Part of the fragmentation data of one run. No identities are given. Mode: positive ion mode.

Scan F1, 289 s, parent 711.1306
{"data": [[152.0168,18],[207.0545,62],[225.0658,100],[255.0451,22],[273.0545,24],[287.0294,18],[299.0288,18],[317.0425,46],[318.0494,17],[335.0500,18],[375.0527,16],[435.1098,19],[488.0718,16],[505.0803,21]]}

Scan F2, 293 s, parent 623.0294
{"data": [[248.9553,14],[280.8748,14],[339.0535,14],[393.9688,35],[413.9767,23],[415.9767,25],[433.9936,15],[455.9899,15],[475.9990,15],[511.2321,14],[540.0013,42],[558.0190,45],[589.2836,14],[623.0301,100]]}

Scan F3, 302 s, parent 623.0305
{"data": [[125.9935,25],[291.9385,28],[333.9460,31],[354.2420,21],[391.9732,30],[415.9763,22],[421.0105,25],[455.9844,36],[475.9906,36],[477.9935,29],[540.0062,100],[541.0079,22],[558.0150,46],[623.0345,80]]}

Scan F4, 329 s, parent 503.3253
{"data": [[60.0488,6],[159.0696,5],[160.0715,5],[242.1532,7],[244.1685,100],[245.1735,12],[245.2091,7],[259.8105,5],[260.1642,98],[261.1683,17],[262.1702,6],[302.1620,4],[370.0840,4],[393.2386,5]]}

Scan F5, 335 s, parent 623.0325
{"data": [[145.9993,13],[259.1317,12],[291.9402,12],[415.9648,19],[439.1564,14],[455.9924,22],[477.9940,49],[540.0056,52],[540.0881,13],[540.9967,16],[558.0101,35],[559.0096,18],[621.4177,100],[623.0355,76]]}

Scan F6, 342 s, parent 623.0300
{"data": [[267.9347,18],[346.3545,17],[351.9595,17],[352.9410,18],[395.9711,21],[415.9673,16],[416.9682,16],[457.9892,27],[475.9876,25],[477.9925,41],[540.0024,73],[558.0259,27],[621.4236,16],[623.0325,100]]}

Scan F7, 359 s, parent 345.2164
{"data": [[131.0043,13],[133.0463,12],[146.0627,13],[173.0634,10],[185.0729,10],[191.1241,11],[200.0585,10],[214.0817,11],[220.0975,14],[285.2000,12],[313.1905,100],[314.1932,23],[315.1896,10],[327.2726,13]]}

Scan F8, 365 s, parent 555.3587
{"data": [[198.0980,12],[199.1822,13],[238.1168,11],[268.1728,12],[270.1849,68],[271.1907,32],[276.1538,10],[283.0542,12],[286.1804,100],[287.1802,31],[304.8698,15],[322.8497,13],[437.1928,53],[438.1847,13]]}

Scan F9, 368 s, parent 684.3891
{"data": [[146.0595,6],[147.0630,5],[242.2021,6],[268.1702,21],[268.1969,5],[269.1697,5],[270.1859,100],[271.1561,5],[271.1882,26],[386.9063,5],[437.1923,27],[438.1957,8],[460.7615,5],[472.1902,6]]}

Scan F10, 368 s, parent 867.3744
{"data": [[189.9965,6],[309.0149,6],[366.3842,7],[437.1920,20],[437.2552,6],[453.1687,100],[453.2695,6],[454.1693,26],[455.1730,18],[571.2704,5],[581.0231,5],[586.3010,5],[665.0071,5],[748.5544,6]]}

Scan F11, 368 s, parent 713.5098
{"data": [[119.0866,6],[143.8934,5],[280.2590,11],[281.2740,9],[282.2794,28],[297.2881,14],[299.3062,100],[300.3085,15],[332.1821,6],[437.1921,21],[438.1969,10],[552.3162,6],[615.0336,6],[673.0950,7]]}

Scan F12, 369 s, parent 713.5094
{"data": [[131.0020,9],[173.0529,12],[181.9508,9],[280.2696,15],[281.1046,9],[282.2816,26],[283.2811,18],[297.2830,11],[299.3071,100],[300.3110,20],[316.1240,10],[437.1972,15],[438.1933,9],[575.5087,13]]}

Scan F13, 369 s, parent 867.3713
{"data": [[137.1286,12],[173.0555,11],[200.9030,10],[247.1363,10],[254.8963,9],[270.1811,10],[283.1380,12],[320.0984,9],[437.1969,19],[442.2275,9],[453.1663,100],[453.2146,12],[454.1761,21],[517.0148,10]]}

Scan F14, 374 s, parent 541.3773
{"data": [[270.1852,81],[271.1885,17],[272.2009,100],[273.2040,16]]}

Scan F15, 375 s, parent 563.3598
{"data": [[146.0256,12],[162.0543,12],[185.2044,13],[259.2083,12],[273.2051,24],[288.1980,12],[292.1670,53],[293.1716,20],[294.1367,11],[294.1835,100],[295.1867,18],[357.1433,11],[549.2270,14],[561.3167,11]]}

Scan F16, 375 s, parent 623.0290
{"data": [[208.9710,25],[239.1088,24],[354.9603,26],[413.9922,29],[456.9880,25],[457.2430,24],[457.9790,26],[475.9915,34],[477.9904,42],[479.0043,29],[540.0093,100],[541.0051,34],[558.0105,44],[623.0290,81]]}

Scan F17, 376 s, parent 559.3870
{"data": [[159.0685,7],[270.1859,48],[271.1886,10],[272.1999,89],[273.2030,21],[274.2021,4],[286.1760,9],[288.1950,100],[289.1975,24]]}

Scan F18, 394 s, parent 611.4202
{"data": [[110.0308,8],[110.0767,9],[139.0113,10],[172.0778,8],[230.8513,10],[260.7115,8],[264.2380,9],[296.2043,11],[298.2144,66],[298.2802,8],[299.2209,16],[314.2115,100],[315.2129,23],[397.0555,9]]}

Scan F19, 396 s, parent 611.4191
{"data": [[159.0669,10],[175.1170,12],[282.0485,13],[286.1832,10],[296.2041,20],[297.9539,11],[298.2153,65],[299.2173,40],[313.2851,11],[314.2099,100],[314.2534,19],[315.2172,14],[345.1528,10],[349.0378,12]]}

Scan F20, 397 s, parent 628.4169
{"data": [[129.0977,8],[151.1380,11],[188.0720,8],[198.0980,8],[212.0127,9],[254.1191,10],[278.7298,10],[282.2788,8],[297.1652,8],[314.2103,100],[315.2198,19],[317.2203,9],[388.7845,16],[483.0542,9]]}

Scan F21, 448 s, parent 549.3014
{"data": [[104.9937,8],[149.0178,9],[175.1436,7],[207.9485,7],[209.1169,9],[233.1110,19],[247.2020,9],[267.9736,7],[272.1518,7],[309.2032,7],[330.1956,8],[379.1693,100],[380.1717,22],[381.1708,9]]}

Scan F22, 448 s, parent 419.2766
{"data": [[80.9476,14],[115.0879,12],[124.9999,16],[162.0518,11],[182.0850,13],[189.0904,11],[199.1403,11],[214.1689,11],[264.2639,10],[293.1289,11],[357.3351,16],[399.2411,11],[417.2620,14],[419.2751,100]]}

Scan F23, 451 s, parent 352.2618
{"data": [[95.8760,13],[108.0465,15],[158.0583,21],[159.0679,53],[160.0677,17],[172.0765,37],[173.0844,22],[184.0744,38],[185.0800,18],[186.0901,14],[198.0938,28],[199.1039,14],[227.1282,14],[352.2632,100]]}

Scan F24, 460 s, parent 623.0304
{"data": [[157.1301,19],[192.1258,23],[199.1713,23],[239.0322,25],[240.0751,21],[287.9551,20],[321.2437,37],[475.9921,31],[477.9858,37],[540.0036,100],[540.8401,21],[558.0161,35],[619.4347,31],[623.0333,82]]}

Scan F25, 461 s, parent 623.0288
{"data": [[227.9971,19],[351.9596,24],[413.9797,34],[455.9831,31],[457.9706,20],[475.9966,18],[477.9915,27],[540.0087,100],[541.0063,22],[554.2751,19],[558.0205,41],[619.4402,43],[620.4337,27],[623.0359,83]]}

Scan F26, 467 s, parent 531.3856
{"data": [[85.0310,16],[107.0859,13],[137.1343,12],[148.1208,13],[153.1244,30],[161.1362,17],[179.1483,16],[181.1691,14],[254.9412,12],[308.7599,11],[310.1517,12],[338.2127,13],[363.2747,12],[531.3855,100]]}

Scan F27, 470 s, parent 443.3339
{"data": [[119.0300,8],[184.0727,8],[198.1374,12],[227.0345,13],[256.0115,11],[279.1218,10],[300.2886,10],[333.0267,10],[339.2438,8],[340.3242,14],[342.3263,9],[399.1538,8],[436.3407,9],[443.3331,100]]}

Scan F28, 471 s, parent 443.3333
{"data": [[51.9213,9],[102.0852,7],[138.0919,9],[180.0016,8],[181.0325,11],[283.2617,15],[284.2618,19],[284.2968,10],[291.2331,8],[340.3232,9],[341.1690,8],[341.3236,15],[440.4174,9],[443.3324,100]]}

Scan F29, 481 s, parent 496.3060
{"data": [[88.0525,13],[123.1160,12],[162.0543,13],[177.9832,14],[203.0619,12],[227.0768,11],[245.2342,10],[255.2429,11],[260.1627,100],[261.1664,24],[322.2437,11],[352.8408,10],[493.2184,10],[494.3448,12]]}

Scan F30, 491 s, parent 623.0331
{"data": [[185.0856,17],[264.2644,24],[314.2151,17],[331.9428,20],[393.9708,25],[415.9739,22],[455.9782,17],[477.9860,22],[478.9803,25],[540.0024,100],[541.0112,23],[558.0195,28],[620.3770,27],[623.0318,91]]}

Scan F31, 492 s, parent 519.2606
{"data": [[136.1181,9],[158.0735,11],[197.0925,13],[224.2310,8],[235.1695,8],[242.2981,11],[285.7064,8],[297.2036,11],[307.1087,20],[363.2102,8],[418.2946,10],[429.0143,9],[517.3806,9],[519.2609,100]]}

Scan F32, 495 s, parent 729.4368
{"data": [[98.9858,13],[108.1415,15],[165.0157,14],[184.0722,100],[315.1013,22],[336.2552,16],[437.3229,28],[438.3212,23],[531.2776,21],[542.4872,20],[583.3833,16],[584.3762,21],[726.5436,14],[729.4382,92]]}

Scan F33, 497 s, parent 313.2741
{"data": [[147.0706,10],[162.0578,13],[170.0927,11],[174.0519,15],[175.0626,100],[176.0670,15],[184.1322,12],[188.0694,21],[189.0797,16],[200.0701,11],[201.0822,12],[202.0833,11],[208.0807,10],[226.0773,11]]}

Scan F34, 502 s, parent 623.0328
{"data": [[83.0863,21],[264.2661,34],[309.9569,24],[413.9818,25],[415.9643,34],[449.4604,23],[457.9923,21],[475.9955,34],[478.9823,26],[540.0084,100],[540.0566,32],[558.0121,57],[604.6093,21],[623.0345,66]]}

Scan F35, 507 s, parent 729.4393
{"data": [[97.1043,10],[120.9638,10],[184.0735,100],[195.0217,11],[205.0893,10],[239.1676,10],[375.2804,10],[487.1927,11],[542.4890,12],[544.5652,12],[591.5358,14],[631.5596,10],[686.4527,16],[729.4388,10]]}

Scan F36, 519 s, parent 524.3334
{"data": [[87.0443,8],[88.0506,13],[165.0875,10],[176.0626,9],[185.0720,10],[195.1381,11],[265.7461,11],[268.2599,11],[283.1750,11],[288.1947,100],[289.2003,22],[315.1813,9],[506.4881,12],[522.6533,12]]}

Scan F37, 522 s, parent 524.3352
{"data": [[80.0523,11],[134.0871,8],[183.0735,8],[184.0701,7],[190.1389,7],[197.0226,8],[262.9666,8],[276.2004,9],[287.8977,7],[288.1940,100],[289.2000,13],[453.1169,7],[469.3863,7],[501.3341,7]]}

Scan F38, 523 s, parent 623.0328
{"data": [[123.9996,27],[264.2671,39],[283.2720,36],[287.9463,27],[393.9695,23],[415.9679,45],[455.9808,26],[475.9951,38],[477.9818,37],[540.0073,100],[558.0093,29],[559.0283,31],[621.4178,27],[623.0325,80]]}

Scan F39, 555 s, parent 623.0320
{"data": [[111.0467,30],[184.0729,27],[258.9815,28],[264.2687,100],[289.9438,28],[312.9930,27],[415.9724,49],[455.9840,32],[477.9950,49],[540.0026,92],[541.0075,39],[602.0145,33],[620.4389,27],[623.0306,80]]}

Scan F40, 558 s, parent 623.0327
{"data": [[131.1661,18],[135.0510,20],[264.2686,100],[265.2761,22],[271.9455,18],[282.1492,19],[307.9639,20],[394.0175,19],[415.9790,27],[476.5500,22],[477.9937,43],[540.0040,47],[558.0112,20],[623.0263,59]]}

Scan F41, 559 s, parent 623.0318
{"data": [[260.1667,28],[264.2689,100],[265.2762,20],[331.9576,26],[373.9531,18],[393.9651,20],[413.9794,20],[415.9718,18],[475.9962,18],[477.9886,30],[540.0092,34],[558.0093,23],[621.4073,32],[623.0322,78]]}

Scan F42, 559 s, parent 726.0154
{"data": [[117.0918,49],[175.1338,36],[185.0776,21],[186.0741,18],[233.1726,27],[498.3083,18],[589.5311,18],[606.5708,18],[627.5354,21],[665.4575,25],[685.4341,100],[686.4343,57],[687.4462,26],[723.5836,17]]}

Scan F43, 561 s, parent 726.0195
{"data": [[67.8930,16],[186.1244,24],[215.1428,54],[233.1722,29],[299.7380,15],[308.3024,16],[499.3736,13],[607.3854,17],[661.4645,22],[666.4915,13],[685.4329,100],[686.4332,66],[687.4470,21],[722.6174,14]]}

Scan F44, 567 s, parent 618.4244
{"data": [[86.0716,59],[87.0505,54],[110.0602,46],[127.1494,47],[133.0854,52],[176.0603,48],[260.1589,48],[264.2670,100],[322.1257,50],[401.2299,47],[442.3326,48],[540.1671,52],[604.6081,62],[616.5949,62]]}

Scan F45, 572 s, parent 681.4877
{"data": [[166.1057,43],[274.1809,45],[342.7683,42],[391.9590,40],[495.2587,49],[537.4749,58],[538.5331,40],[551.3281,89],[552.3317,65],[607.4022,100],[608.3870,66],[609.3923,52],[663.4553,50],[664.4674,58]]}

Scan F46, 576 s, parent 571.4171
{"data": [[87.0425,12],[133.1130,11],[144.0723,15],[189.1153,13],[283.0548,14],[284.2970,15],[313.2963,12],[330.0335,12],[347.1336,15],[371.2364,12],[371.3322,12],[427.4018,11],[445.1845,12],[571.4170,100]]}

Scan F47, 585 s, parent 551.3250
{"data": [[87.0461,9],[103.0595,9],[132.1056,9],[144.0292,8],[166.9391,10],[185.2044,9],[228.1140,9],[252.2642,17],[264.2683,39],[265.2693,10],[282.2871,15],[286.1766,10],[336.3539,8],[551.3231,100]]}

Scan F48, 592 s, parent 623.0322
{"data": [[95.0829,15],[236.2345,16],[250.2526,15],[264.2685,91],[265.2686,35],[266.2786,17],[282.2761,21],[345.2495,14],[437.2385,17],[575.5067,14],[586.5814,22],[604.6093,18],[605.6016,24],[623.0327,100]]}

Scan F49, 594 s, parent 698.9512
{"data": [[87.0467,23],[149.1313,13],[175.1330,12],[184.0728,100],[200.1206,13],[203.1312,13],[215.1506,14],[258.1568,13],[288.1923,17],[316.2021,13],[599.5035,16],[603.6395,12],[695.4329,14],[698.9486,16]]}

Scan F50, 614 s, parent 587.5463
{"data": [[82.9485,12],[177.1431,19],[210.1961,12],[222.9791,15],[296.1964,11],[302.1721,12],[313.2781,11],[425.3855,10],[427.1667,13],[527.2026,11],[529.3912,13],[529.4460,10],[584.4820,12],[587.5457,100]]}

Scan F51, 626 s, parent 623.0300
{"data": [[262.1487,20],[264.2694,100],[265.2707,31],[269.1639,26],[273.2091,23],[282.2782,38],[300.3002,25],[415.9723,21],[457.9819,28],[476.0113,27],[479.0051,25],[540.0051,52],[605.6089,21],[623.0370,54]]}

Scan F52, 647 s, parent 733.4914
{"data": [[118.1018,17],[157.1191,22],[177.1167,26],[184.0723,100],[185.0763,25],[235.1589,23],[322.7223,18],[440.9548,16],[589.5154,18],[591.5314,20],[592.5113,14],[615.4882,18],[617.5041,20],[733.4977,20]]}

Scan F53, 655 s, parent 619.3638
{"data": [[92.0572,22],[263.1979,23],[264.2667,73],[265.9637,24],[313.1796,60],[328.9730,22],[340.3533,25],[377.2087,27],[380.3302,23],[413.9966,33],[553.3930,47],[558.0167,23],[617.3928,22],[619.3690,100]]}

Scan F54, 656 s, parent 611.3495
{"data": [[121.0995,9],[157.1179,11],[163.0001,10],[263.2018,11],[282.2698,11],[283.3027,9],[313.1811,100],[314.1928,13],[429.2701,11],[553.3884,59],[554.3857,34],[555.3863,18],[609.3453,32],[611.3496,12]]}

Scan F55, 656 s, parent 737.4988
{"data": [[129.1140,17],[184.0736,100],[313.1968,20],[400.1045,14],[567.3275,20],[575.4948,14],[577.5200,25],[599.5122,20],[624.4006,15],[679.4351,22],[733.5425,14],[735.4524,38],[735.5554,22],[737.4935,18]]}

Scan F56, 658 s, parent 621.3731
{"data": [[90.0937,26],[109.1031,25],[264.2725,46],[265.2703,28],[282.2757,24],[313.1780,56],[393.9553,31],[415.9830,24],[475.9953,38],[540.0120,75],[553.3886,25],[558.0116,27],[618.5910,37],[619.3642,100]]}

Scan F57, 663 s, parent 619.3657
{"data": [[109.0967,23],[111.0445,24],[260.1664,28],[264.2653,43],[328.2229,26],[338.1977,21],[339.3502,23],[346.2325,22],[362.3027,24],[413.9878,22],[477.9861,28],[497.2764,28],[617.5834,33],[619.3615,100]]}

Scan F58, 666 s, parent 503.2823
{"data": [[165.0618,11],[173.0399,13],[183.0680,18],[219.0606,12],[239.0105,11],[242.2853,13],[357.1847,13],[391.1991,11],[457.2696,20],[500.5018,16],[501.1780,12],[501.2537,12],[501.3428,28],[503.2802,100]]}

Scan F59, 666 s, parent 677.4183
{"data": [[125.0177,12],[130.1026,14],[181.0858,13],[203.1351,17],[280.3020,14],[284.1926,14],[293.2956,16],[353.2434,16],[495.2679,13],[565.8141,13],[607.4103,16],[632.3931,12],[674.6560,12],[677.4103,100]]}

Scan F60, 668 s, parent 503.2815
{"data": [[90.9769,17],[187.1520,17],[193.1909,19],[220.0651,17],[242.9202,19],[255.0107,18],[274.1000,19],[337.2917,15],[353.2250,18],[437.2424,17],[438.2031,15],[457.2705,31],[501.3310,25],[503.2820,100]]}

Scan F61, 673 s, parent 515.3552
{"data": [[115.0776,14],[149.0564,10],[168.0434,9],[235.1304,15],[260.1927,13],[283.2639,15],[285.0824,11],[285.8213,9],[354.8006,11],[381.8050,11],[453.7785,10],[460.4511,12],[469.3317,10],[515.3561,100]]}

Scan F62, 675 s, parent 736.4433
{"data": [[120.9737,14],[184.0729,100],[186.0117,14],[281.1150,13],[301.1576,15],[458.2687,13],[518.8975,19],[551.4896,13],[615.4974,13],[616.4788,16],[670.6270,14],[688.7184,13],[695.4855,23],[734.5990,15]]}

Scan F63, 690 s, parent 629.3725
{"data": [[117.0926,14],[208.8928,10],[303.0646,11],[318.2236,13],[319.2137,16],[325.0111,11],[367.0920,11],[373.2354,16],[453.1634,12],[609.3867,11],[609.4848,12],[625.3250,16],[627.5290,15],[629.3740,100]]}

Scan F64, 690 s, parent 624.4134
{"data": [[158.9669,19],[264.2688,57],[265.2648,26],[282.2806,32],[309.2759,20],[351.9762,19],[439.2059,22],[495.2675,68],[540.0001,18],[551.3311,31],[607.3871,22],[608.3927,19],[622.0302,100],[622.4203,24]]}

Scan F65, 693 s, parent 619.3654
{"data": [[79.9989,18],[88.0506,21],[95.0850,23],[197.1119,19],[262.2521,29],[264.2643,42],[285.9482,24],[289.9488,19],[559.5114,28],[573.3583,24],[575.3397,18],[596.3698,24],[617.4589,28],[619.3713,100]]}

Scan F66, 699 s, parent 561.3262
{"data": [[85.1006,22],[120.0473,22],[124.0816,18],[264.2678,38],[323.3078,22],[433.4146,17],[457.2936,20],[470.3390,18],[515.3112,30],[516.3333,19],[559.3804,73],[559.5219,89],[559.5844,20],[561.3245,100]]}

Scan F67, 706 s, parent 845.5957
{"data": [[87.0450,18],[117.0670,7],[184.0757,7],[258.1516,12],[258.1922,6],[260.0257,7],[260.1187,7],[260.1646,100],[260.1997,10],[261.1670,29],[287.2375,6],[600.5040,6],[757.5339,6],[780.5367,7]]}

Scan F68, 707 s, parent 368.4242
{"data": [[88.0729,15],[102.0912,22],[176.8470,8],[201.1398,10],[230.0668,17],[256.2565,12],[274.2876,9],[283.2552,9],[284.2899,13],[312.3256,17],[324.3316,11],[331.7471,12],[366.3672,21],[368.4210,100]]}

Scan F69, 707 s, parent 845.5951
{"data": [[159.0571,12],[165.0976,11],[185.1504,10],[257.9458,11],[258.1461,15],[260.1635,100],[261.1662,34],[388.9653,9],[530.3570,9],[577.5204,10],[608.4251,9],[609.4208,9],[794.9800,10],[842.6484,9]]}

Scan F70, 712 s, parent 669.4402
{"data": [[156.1357,21],[157.1209,25],[175.1312,24],[213.0574,19],[247.1284,22],[258.1740,23],[262.1819,29],[287.1913,21],[305.1566,19],[311.3093,19],[334.8372,19],[493.4056,19],[667.5352,20],[669.4459,100]]}

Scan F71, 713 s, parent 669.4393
{"data": [[87.0446,16],[99.0832,17],[176.1347,20],[203.1275,18],[284.2643,27],[285.0893,15],[287.2179,17],[418.2702,19],[501.3360,15],[612.4794,15],[646.4148,16],[649.4048,17],[666.6061,17],[669.4409,100]]}

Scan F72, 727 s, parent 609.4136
{"data": [[88.0486,20],[150.1306,12],[161.0564,13],[233.9241,17],[257.0495,15],[265.2666,16],[282.2791,14],[283.2752,13],[442.2193,13],[479.2786,15],[480.2728,16],[562.3818,13],[567.3520,13],[609.4144,100]]}

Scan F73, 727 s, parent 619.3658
{"data": [[168.0068,15],[179.1064,12],[210.1185,12],[212.9170,14],[216.9240,12],[235.2454,14],[283.2686,13],[391.8089,15],[453.2224,12],[539.9996,30],[542.4791,13],[615.6147,13],[617.3890,19],[619.3712,100]]}

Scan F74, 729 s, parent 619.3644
{"data": [[121.0708,17],[264.2625,36],[278.2424,18],[281.3046,16],[282.0553,16],[347.2983,17],[396.9525,18],[540.0028,26],[573.3629,34],[578.9829,18],[617.4013,18],[617.4624,18],[617.5267,28],[619.3677,100]]}

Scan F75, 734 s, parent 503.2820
{"data": [[145.1001,16],[183.0628,13],[193.0804,11],[291.1585,10],[312.8389,13],[399.2415,15],[403.9261,9],[416.2195,9],[420.9820,11],[442.3367,10],[457.2780,18],[500.5191,10],[501.3801,10],[503.2842,100]]}

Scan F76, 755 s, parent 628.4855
{"data": [[80.9519,12],[201.0858,10],[297.2813,11],[299.1487,8],[311.2998,9],[340.3496,11],[365.2119,9],[417.3219,9],[488.4247,9],[560.4977,100],[561.3533,11],[561.5054,29],[562.5085,9],[626.8999,12]]}

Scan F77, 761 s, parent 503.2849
{"data": [[127.0468,11],[136.0652,10],[162.9953,11],[169.0449,12],[200.0680,13],[275.1553,10],[286.1746,11],[331.9803,13],[443.1456,11],[457.2743,14],[500.4838,10],[500.5264,12],[501.3715,10],[503.2796,100]]}

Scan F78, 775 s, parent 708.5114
{"data": [[439.1885,10],[495.2641,52],[496.2683,21],[497.2685,9],[551.3276,95],[552.3322,41],[553.3321,8],[607.3902,100],[607.8314,8],[608.3930,55],[609.3947,15],[663.4512,93],[664.4544,53],[665.4557,24]]}

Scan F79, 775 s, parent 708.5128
{"data": [[439.2004,7],[495.2646,60],[496.2686,21],[497.2820,7],[551.3289,100],[552.3311,36],[553.3334,12],[607.3923,82],[608.3978,27],[609.3911,7],[663.4532,69],[664.4579,20],[665.4663,12],[687.4646,6]]}

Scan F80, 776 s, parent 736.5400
{"data": [[141.9188,90],[175.1359,83],[185.9929,89],[289.2016,77],[325.1873,89],[417.2994,80],[495.2646,71],[538.0999,72],[552.3252,80],[663.4483,80],[667.5074,88],[671.5803,74],[696.4852,69],[734.5771,100]]}

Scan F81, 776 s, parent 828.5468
{"data": [[76.0972,10],[78.9676,9],[124.0874,18],[164.1190,20],[165.1142,34],[166.0983,100],[167.0990,29],[539.3641,9],[660.5963,9],[686.4204,11],[756.5002,10],[762.4919,9],[825.5533,10],[825.6369,9]]}

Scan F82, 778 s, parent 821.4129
{"data": [[156.1366,28],[162.0673,15],[265.1634,13],[313.1978,12],[313.2752,12],[341.1950,13],[386.8087,16],[478.2528,12],[685.4337,100],[686.4385,44],[688.4474,18],[688.6143,13],[725.0243,13],[726.4274,13]]}

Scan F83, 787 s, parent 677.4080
{"data": [[422.4427,6],[439.2020,15],[440.2042,6],[495.2647,100],[496.2647,19],[551.3254,83],[552.3288,34],[607.3900,81],[608.3938,28],[608.4540,6],[631.4184,7],[663.4550,81],[664.4528,10],[677.4084,13]]}

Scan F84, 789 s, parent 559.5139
{"data": [[105.0000,14],[191.1518,11],[226.9508,16],[308.8576,12],[337.2299,12],[372.9772,10],[394.9753,11],[397.1551,10],[405.7982,12],[444.8070,10],[450.2317,13],[557.2793,11],[557.4201,11],[559.5147,100]]}

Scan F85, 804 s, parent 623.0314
{"data": [[167.0370,15],[196.9586,18],[245.9412,18],[393.9710,24],[411.9789,17],[413.9785,34],[416.0412,20],[475.9861,17],[477.9940,18],[478.9934,23],[540.0052,89],[541.0067,25],[558.0107,31],[623.0331,100]]}

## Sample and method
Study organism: Homo sapiens
MS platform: maXis
Preparation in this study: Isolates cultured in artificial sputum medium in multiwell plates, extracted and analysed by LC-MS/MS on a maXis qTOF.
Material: culture
Medium: artificial sputum medium
Dataset: CF Strains ASM Media
